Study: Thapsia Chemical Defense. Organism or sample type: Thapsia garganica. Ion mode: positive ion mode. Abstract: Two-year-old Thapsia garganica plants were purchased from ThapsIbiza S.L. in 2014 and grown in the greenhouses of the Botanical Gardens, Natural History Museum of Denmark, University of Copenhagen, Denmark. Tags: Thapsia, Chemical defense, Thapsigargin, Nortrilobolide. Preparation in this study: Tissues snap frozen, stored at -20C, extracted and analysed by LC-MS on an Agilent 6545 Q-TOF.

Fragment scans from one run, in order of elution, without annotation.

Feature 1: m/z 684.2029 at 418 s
73.047 (13), 101.070 (3), 147.064 (14), 207.031 (10), 208.029 (3), 208.169 (1), 221.084 (25), 221.139 (3), 222.084 (3), 281.050 (15), 295.100 (6), 317.741 (2), 341.018 (44), 341.330 (1), 355.071 (45), 356.073 (5), 356.091 (1), 371.097 (1), 386.133 (2), 426.826 (1), 427.105 (1), 429.088 (100), 429.164 (3), 429.221 (1), 430.086 (10), 430.679 (1), 475.301 (5), 489.060 (7), 491.082 (1), 562.169 (2), 563.083 (3), 684.202 (45)

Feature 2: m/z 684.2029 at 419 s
46.015 (2), 60.044 (2), 73.047 (100), 73.090 (3), 147.065 (41), 147.113 (1), 207.032 (26), 209.013 (3), 221.084 (39), 221.164 (1), 222.085 (3), 223.063 (8), 265.704 (2), 265.722 (1), 266.999 (15), 267.997 (2), 268.117 (1), 281.049 (15), 282.050 (5), 295.095 (5), 324.986 (22), 341.017 (95), 341.108 (2), 341.382 (2), 342.018 (7), 355.070 (18), 355.441 (1), 400.984 (10), 401.257 (2), 401.781 (2), 417.767 (2), 430.087 (2), 474.999 (10), 550.495 (3), 588.464 (3)

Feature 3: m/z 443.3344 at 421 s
442.296 (2), 443.333 (100), 443.398 (3), 443.428 (4)

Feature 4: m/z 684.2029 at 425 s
45.015 (8), 57.032 (7), 73.046 (83), 73.090 (3), 147.065 (24), 149.189 (2), 205.956 (2), 207.031 (24), 208.031 (4), 221.083 (31), 224.060 (4), 266.999 (46), 267.162 (3), 267.223 (2), 267.296 (3), 267.998 (6), 270.106 (1), 281.050 (30), 324.984 (8), 326.964 (4), 339.208 (2), 339.266 (4), 341.018 (100), 341.116 (3), 341.165 (2), 341.216 (1), 341.331 (2), 342.020 (5), 342.977 (2), 355.071 (15), 356.072 (8), 400.987 (8), 429.091 (8), 430.088 (10), 436.525 (1), 499.522 (2)

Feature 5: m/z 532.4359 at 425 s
60.044 (100), 60.074 (8), 60.082 (5), 93.082 (1), 102.091 (66), 102.122 (4), 102.141 (3), 177.110 (12), 235.134 (1), 431.348 (13), 431.659 (3), 530.109 (1)

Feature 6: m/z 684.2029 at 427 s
73.046 (2), 221.083 (3), 222.090 (1), 266.998 (1), 281.051 (3), 341.019 (3), 354.983 (1), 355.069 (4), 400.980 (1), 429.089 (15), 429.413 (1), 430.690 (1), 445.116 (1), 456.709 (1), 667.175 (1), 680.252 (2), 682.308 (1), 684.203 (100)

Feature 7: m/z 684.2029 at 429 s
61.010 (2), 73.008 (2), 73.047 (81), 147.065 (43), 148.063 (2), 186.223 (7), 205.872 (2), 207.032 (23), 207.775 (2), 207.960 (2), 208.031 (2), 220.036 (3), 221.084 (26), 221.180 (2), 223.065 (3), 267.000 (23), 267.313 (1), 268.001 (13), 281.051 (32), 281.306 (1), 281.352 (1), 282.054 (2), 324.986 (15), 326.960 (2), 329.248 (5), 341.018 (100), 341.087 (4), 341.335 (2), 342.308 (2), 343.152 (2), 355.070 (27), 356.067 (2), 400.987 (21), 401.989 (4), 424.278 (4), 430.262 (1)

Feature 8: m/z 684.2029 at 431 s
73.044 (1), 147.064 (4), 157.124 (4), 221.085 (29), 223.065 (1), 267.127 (1), 281.051 (15), 295.107 (5), 341.018 (29), 355.069 (38), 355.263 (2), 356.070 (3), 400.986 (5), 429.088 (100), 429.192 (2), 429.889 (2), 430.092 (5), 430.755 (1), 431.347 (1), 432.191 (1), 475.005 (2), 489.055 (5), 563.072 (4), 623.433 (1), 643.294 (5), 644.713 (2), 651.138 (3), 684.203 (25)

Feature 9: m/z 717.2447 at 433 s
135.119 (38), 135.174 (3), 156.964 (14), 186.222 (31), 269.120 (1), 429.262 (11), 528.062 (11), 586.473 (3), 652.328 (8), 657.214 (3), 717.247 (100)

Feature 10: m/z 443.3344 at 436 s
443.301 (57), 443.330 (100), 443.378 (7), 443.688 (3)

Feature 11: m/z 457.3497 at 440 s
372.209 (2), 457.351 (100)

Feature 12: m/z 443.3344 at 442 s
443.211 (6), 443.336 (100), 443.484 (2), 443.666 (2)

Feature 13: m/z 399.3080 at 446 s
64.978 (100), 65.022 (7), 101.071 (100), 217.104 (59), 217.133 (10), 314.172 (2)

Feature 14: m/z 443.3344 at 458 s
261.125 (27), 443.334 (100)

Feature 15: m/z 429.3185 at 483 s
105.069 (19), 429.319 (100)

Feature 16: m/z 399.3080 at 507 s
94.917 (11), 116.640 (24), 195.759 (100), 399.306 (13)

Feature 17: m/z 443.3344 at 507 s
261.131 (14), 443.332 (100)

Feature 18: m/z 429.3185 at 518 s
85.027 (37), 85.077 (2), 429.317 (100)

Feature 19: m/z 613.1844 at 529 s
45.014 (11), 87.044 (3), 147.066 (2), 150.061 (10), 174.059 (2), 221.083 (24), 222.084 (51), 223.081 (20), 224.080 (11), 248.988 (4), 266.998 (4), 267.998 (6), 268.998 (9), 281.051 (16), 282.050 (8), 283.061 (2), 283.757 (5), 284.043 (5), 297.111 (2), 343.016 (4), 355.071 (14), 356.070 (29), 357.019 (2), 357.068 (70), 357.849 (5), 358.067 (100), 358.139 (3), 359.066 (14), 371.920 (3), 416.039 (8), 417.039 (16), 418.036 (10), 490.048 (7), 491.220 (2), 581.001 (3), 613.182 (31)

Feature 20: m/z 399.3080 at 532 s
40.492 (100), 282.652 (16), 359.260 (86)

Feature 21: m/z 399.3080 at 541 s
112.050 (100), 112.100 (9), 124.150 (16), 399.307 (42)

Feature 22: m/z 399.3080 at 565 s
165.212 (48), 165.466 (49), 399.303 (100)

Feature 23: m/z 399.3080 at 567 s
66.099 (11), 272.047 (15), 295.187 (11), 399.310 (100)

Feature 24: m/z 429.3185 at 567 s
230.396 (15), 429.319 (100)

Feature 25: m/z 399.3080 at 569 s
84.180 (16), 84.202 (3), 177.728 (71), 299.638 (7), 381.965 (8), 399.308 (100)

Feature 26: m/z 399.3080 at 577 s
89.059 (5), 136.501 (11), 374.032 (3), 385.513 (9), 399.308 (100)

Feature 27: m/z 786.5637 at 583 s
60.044 (44), 60.083 (2), 102.091 (100), 573.487 (1), 786.567 (15)

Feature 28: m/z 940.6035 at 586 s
308.971 (2), 359.246 (1), 431.316 (2), 432.750 (2), 432.917 (3), 493.236 (1), 506.362 (1), 511.710 (2), 519.117 (2), 621.484 (3), 659.362 (5), 660.365 (3), 660.760 (1), 661.004 (1), 683.359 (5), 683.456 (1), 683.765 (1), 684.364 (14), 685.737 (1), 736.548 (2), 737.411 (1), 779.124 (1), 779.948 (1), 822.009 (1), 880.591 (2), 934.472 (2), 938.578 (1), 938.829 (1), 940.605 (100)
